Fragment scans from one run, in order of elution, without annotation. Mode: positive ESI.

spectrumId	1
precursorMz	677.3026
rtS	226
270.206 [31.08]
383.287 [7.94]
384.293 [8.17]
437.197 [6.68]
495.324 [9.20]
496.383 [12.20]
512.276 [7.71]
555.289 [7.59]
556.295 [11.62]
583.289 [10.01]
584.296 [15.31]
590.255 [9.55]
650.272 [6.90]
677.302 [100.00]

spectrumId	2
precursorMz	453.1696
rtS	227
174.041 [6.96]
279.095 [6.54]
298.178 [9.89]
299.133 [6.68]
357.178 [7.66]
369.219 [6.41]
374.194 [6.82]
390.063 [9.19]
403.330 [7.80]
409.141 [9.75]
413.146 [7.94]
415.418 [8.07]
427.669 [7.38]
453.167 [100.00]

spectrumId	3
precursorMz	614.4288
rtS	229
101.000 [9.36]
146.066 [8.84]
157.079 [9.19]
216.107 [14.38]
266.103 [9.53]
311.168 [8.32]
321.226 [11.79]
437.197 [13.51]
456.328 [8.32]
487.249 [8.84]
533.890 [8.32]
535.141 [9.19]
612.301 [11.61]
614.423 [100.00]

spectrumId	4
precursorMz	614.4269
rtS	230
167.145 [5.55]
201.077 [7.57]
208.128 [6.34]
434.298 [6.79]
437.193 [11.36]
474.917 [4.58]
475.195 [6.17]
564.843 [6.17]
580.282 [5.55]
590.626 [4.58]
611.120 [5.46]
612.134 [5.37]
612.413 [4.93]
614.425 [100.00]

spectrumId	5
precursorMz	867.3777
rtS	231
301.170 [14.60]
381.448 [8.56]
387.814 [7.39]
437.192 [26.00]
438.200 [15.10]
453.170 [100.00]
453.949 [8.89]
454.170 [55.37]
455.176 [22.31]
507.129 [9.23]
539.843 [9.56]
541.384 [12.25]
639.239 [7.39]
667.966 [8.89]

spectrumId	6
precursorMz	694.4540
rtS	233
165.009 [5.37]
233.069 [5.26]
251.183 [5.37]
361.212 [6.17]
364.198 [6.29]
472.276 [5.37]
486.880 [6.74]
535.160 [6.74]
554.916 [5.49]
659.260 [5.71]
690.407 [6.85]
691.292 [5.60]
692.427 [7.54]
694.452 [100.00]

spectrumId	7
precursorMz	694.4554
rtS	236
240.205 [0.91]
290.167 [1.30]
291.197 [1.09]
350.150 [0.95]
355.718 [1.00]
415.082 [0.90]
427.256 [1.00]
488.272 [1.00]
649.759 [1.02]
673.796 [0.98]
691.420 [1.25]
691.943 [1.26]
692.444 [1.67]
694.452 [100.00]

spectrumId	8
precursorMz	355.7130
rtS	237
99.990 [9.11]
143.996 [7.43]
178.021 [7.59]
178.095 [7.74]
187.082 [7.89]
204.961 [8.65]
220.934 [7.28]
242.103 [7.14]
243.123 [8.95]
251.110 [7.74]
254.144 [8.04]
282.169 [7.59]
295.211 [8.50]
355.712 [100.00]

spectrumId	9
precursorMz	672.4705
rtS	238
109.102 [7.79]
156.110 [4.76]
196.131 [7.71]
240.198 [14.84]
241.201 [5.74]
244.128 [5.99]
268.191 [100.00]
269.194 [20.59]
381.275 [84.33]
382.286 [15.01]
383.279 [4.76]
494.360 [64.79]
495.363 [13.78]
655.444 [11.07]

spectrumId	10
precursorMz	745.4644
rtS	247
206.262 [10.05]
243.039 [6.55]
282.136 [6.40]
312.001 [7.86]
395.205 [8.44]
453.262 [10.33]
472.933 [6.40]
566.874 [6.99]
621.957 [6.84]
654.399 [8.73]
685.042 [6.40]
689.404 [7.57]
714.966 [6.99]
745.461 [100.00]

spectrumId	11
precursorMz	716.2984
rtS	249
270.085 [10.64]
316.163 [18.41]
380.174 [11.53]
387.198 [21.29]
397.176 [17.96]
413.265 [11.75]
441.907 [10.86]
456.008 [13.09]
456.225 [18.85]
498.961 [10.86]
504.886 [11.53]
508.825 [10.64]
511.257 [10.42]
716.290 [100.00]

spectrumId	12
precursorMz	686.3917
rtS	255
123.034 [5.98]
234.191 [5.88]
263.823 [7.24]
287.118 [4.93]
295.197 [5.14]
367.155 [5.04]
384.189 [5.56]
387.205 [11.86]
469.343 [5.88]
534.773 [5.14]
587.900 [5.35]
622.349 [9.03]
684.374 [15.64]
686.389 [100.00]

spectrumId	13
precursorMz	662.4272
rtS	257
134.096 [4.49]
226.949 [2.85]
273.221 [2.35]
300.195 [9.15]
314.185 [2.35]
343.231 [3.44]
413.248 [2.60]
456.283 [8.35]
457.281 [4.57]
596.296 [3.31]
648.398 [5.58]
658.381 [2.64]
660.405 [15.86]
662.425 [100.00]

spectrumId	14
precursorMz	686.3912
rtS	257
93.928 [7.86]
226.966 [6.90]
240.196 [7.86]
316.160 [12.00]
323.180 [7.45]
387.195 [7.17]
387.226 [7.73]
397.183 [10.89]
409.694 [7.04]
512.567 [7.17]
567.129 [6.90]
674.834 [7.17]
684.372 [10.89]
686.387 [100.00]

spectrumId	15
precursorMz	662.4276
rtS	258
134.095 [3.88]
192.086 [1.61]
300.194 [6.52]
301.198 [2.00]
314.185 [2.55]
343.237 [2.64]
456.285 [7.07]
457.291 [1.81]
526.855 [1.56]
596.295 [2.57]
647.378 [3.81]
648.381 [2.29]
660.407 [7.37]
662.425 [100.00]

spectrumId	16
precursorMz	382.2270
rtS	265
204.098 [8.24]
210.122 [9.19]
239.136 [9.35]
249.155 [9.51]
250.187 [9.03]
251.124 [8.56]
272.166 [9.51]
307.235 [8.08]
342.708 [8.87]
344.198 [8.40]
348.320 [8.08]
354.694 [9.67]
362.203 [8.24]
382.226 [100.00]

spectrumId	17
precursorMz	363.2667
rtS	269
137.095 [6.35]
151.149 [6.60]
164.108 [6.60]
216.101 [7.84]
222.186 [25.54]
239.900 [7.72]
250.181 [100.00]
251.181 [12.21]
282.902 [6.60]
298.213 [61.62]
299.217 [14.70]
361.234 [6.60]
361.681 [6.60]
363.265 [22.55]

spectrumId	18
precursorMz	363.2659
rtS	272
95.089 [8.05]
134.095 [16.00]
179.119 [7.95]
185.167 [7.86]
213.157 [13.00]
216.103 [10.28]
222.185 [34.42]
250.180 [78.76]
251.184 [25.61]
264.168 [10.09]
298.213 [100.00]
299.217 [13.87]
361.233 [7.08]
363.266 [11.54]

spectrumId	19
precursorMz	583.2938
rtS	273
227.113 [9.44]
345.237 [9.08]
363.933 [10.53]
407.227 [11.25]
424.887 [9.08]
451.278 [9.62]
466.777 [9.80]
481.241 [8.89]
493.247 [8.89]
498.272 [9.62]
523.912 [9.62]
539.278 [14.70]
581.310 [10.89]
583.289 [100.00]

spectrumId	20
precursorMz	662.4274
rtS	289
215.046 [1.44]
241.092 [1.47]
304.207 [1.42]
339.701 [1.42]
366.927 [1.53]
370.194 [1.47]
385.240 [2.37]
413.250 [3.75]
414.259 [1.85]
497.166 [1.44]
579.807 [1.73]
590.568 [1.93]
596.430 [1.44]
662.425 [100.00]

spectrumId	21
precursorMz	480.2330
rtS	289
176.145 [6.85]
195.076 [5.85]
209.013 [5.85]
264.127 [5.85]
265.753 [6.70]
288.145 [5.56]
305.079 [8.28]
343.110 [6.27]
366.881 [5.99]
369.157 [8.28]
425.014 [5.71]
445.806 [5.99]
478.233 [100.00]
480.229 [45.92]

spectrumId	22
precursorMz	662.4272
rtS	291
162.094 [2.77]
244.179 [3.06]
316.892 [3.11]
365.145 [2.83]
413.130 [3.11]
413.252 [8.83]
456.318 [4.36]
478.225 [3.45]
481.918 [2.83]
592.688 [3.11]
601.383 [2.94]
606.465 [2.89]
659.276 [3.28]
662.425 [100.00]

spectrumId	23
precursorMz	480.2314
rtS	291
172.114 [2.69]
285.099 [3.27]
326.977 [2.69]
344.941 [2.95]
345.688 [4.49]
346.202 [4.04]
379.015 [2.88]
393.147 [2.69]
418.011 [2.56]
454.501 [3.40]
466.339 [2.63]
477.998 [3.08]
478.233 [100.00]
480.230 [52.00]

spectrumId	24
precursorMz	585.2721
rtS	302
223.125 [6.38]
297.068 [7.06]
428.200 [9.09]
439.209 [16.55]
465.046 [8.28]
497.214 [12.62]
514.733 [7.32]
523.279 [7.06]
525.244 [8.55]
541.284 [12.08]
543.141 [6.51]
557.244 [10.31]
583.303 [8.55]
585.271 [100.00]

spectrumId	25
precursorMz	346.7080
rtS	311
130.066 [13.59]
137.050 [6.23]
223.135 [6.61]
232.152 [7.48]
242.113 [6.48]
245.160 [6.36]
268.154 [9.85]
273.162 [6.98]
302.166 [7.10]
304.168 [8.23]
305.152 [9.23]
322.211 [7.10]
344.224 [11.97]
346.706 [100.00]

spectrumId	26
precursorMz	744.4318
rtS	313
121.099 [8.92]
442.325 [9.12]
451.129 [9.53]
467.891 [9.33]
477.092 [9.33]
496.159 [9.53]
516.300 [13.18]
609.978 [9.33]
676.436 [100.00]
677.445 [66.31]
681.271 [10.14]
693.391 [9.12]
696.398 [11.77]
700.906 [10.75]

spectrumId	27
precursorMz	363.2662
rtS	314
62.930 [5.88]
132.888 [4.77]
142.077 [5.00]
158.980 [4.66]
169.093 [5.66]
222.179 [12.88]
250.180 [100.00]
251.182 [23.54]
252.185 [8.65]
329.280 [5.11]
340.209 [8.10]
340.299 [5.88]
348.713 [5.11]
363.264 [61.04]

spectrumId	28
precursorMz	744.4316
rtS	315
204.109 [6.36]
386.212 [7.84]
427.262 [12.72]
445.154 [6.81]
451.272 [6.36]
457.330 [6.81]
481.152 [6.81]
566.309 [7.10]
569.401 [7.10]
676.437 [100.00]
677.442 [31.05]
678.447 [9.02]
701.432 [6.81]
708.382 [11.54]

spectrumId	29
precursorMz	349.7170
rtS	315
160.093 [6.39]
206.059 [6.17]
223.123 [5.95]
246.142 [6.06]
252.129 [6.17]
309.179 [5.95]
314.184 [6.72]
319.167 [7.49]
339.728 [6.50]
346.706 [33.15]
347.207 [100.00]
347.707 [37.23]
348.207 [19.17]
349.714 [15.42]

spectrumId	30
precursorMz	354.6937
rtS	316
163.018 [5.67]
164.009 [7.60]
192.011 [5.54]
196.133 [6.32]
212.056 [10.31]
250.175 [9.67]
251.198 [6.45]
253.142 [5.54]
267.143 [5.54]
308.142 [5.93]
310.666 [5.67]
352.833 [8.12]
353.190 [7.34]
354.695 [100.00]

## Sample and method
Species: Cyanobacteria
Mass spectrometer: maXis
Preparation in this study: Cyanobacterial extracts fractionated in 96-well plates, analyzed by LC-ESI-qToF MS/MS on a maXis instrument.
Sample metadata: method: LC-ESI-qToF MS/MS, maXis
Project: Cyanobacteria
MassIVE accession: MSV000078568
